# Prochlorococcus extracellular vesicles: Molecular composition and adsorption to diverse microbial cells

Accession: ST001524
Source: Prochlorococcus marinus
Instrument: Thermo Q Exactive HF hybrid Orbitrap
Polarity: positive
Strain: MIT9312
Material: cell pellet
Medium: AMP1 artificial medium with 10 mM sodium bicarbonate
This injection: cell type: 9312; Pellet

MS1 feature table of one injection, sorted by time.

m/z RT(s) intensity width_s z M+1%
318.112 495 6.9e4 56 - -
189.074 495 6.4e4 20 - -
226.936 495 5.9e4 7 - -
141.051 496 3.3e5 67 - -
141.066 496 2.4e5 63 - -
274.057 496 1.9e5 32 - -
124.044 496 1.4e5 61 - -
159.076 496 1.3e5 17 - -
221.023 496 1.2e5 23 - -
183.029 496 8.2e4 24 - -
173.082 496 6.8e4 337 - -
226.103 496 6.0e4 25 - -
186.944 497 1.5e5 28 - -
450.150 497 6.0e4 27 - -
180.044 498 4.8e5 76 - -
354.051 498 9.0e4 317 - -
165.051 498 7.4e4 55 - -
224.054 498 5.5e4 15 - -
188.071 499 5.1e5 21 - -
191.089 499 1.3e5 16 - -
204.124 499 7.5e4 124 - -
268.104 500 5.7e5 14 1 10
205.097 500 5.5e5 20 - -
208.116 500 1.4e5 18 - -
204.087 500 6.3e4 48 - -
285.030 500 5.9e4 39 - -
125.038 501 4.0e5 95 - -
112.062 501 7.4e4 37 - -
97.992 501 7.4e4 51 - -
154.990 501 6.6e4 37 - -
123.067 502 2.2e5 128 - -
144.081 502 6.5e4 44 - -
180.999 502 6.1e4 12 - -
192.062 503 3.3e5 76 - -
201.087 503 6.8e4 24 - -
277.088 503 5.6e4 36 - -
146.060 504 9.1e4 22 - -
145.076 504 7.8e4 23 - -
210.112 504 6.6e4 200 - -
151.035 505 4.4e5 67 - -
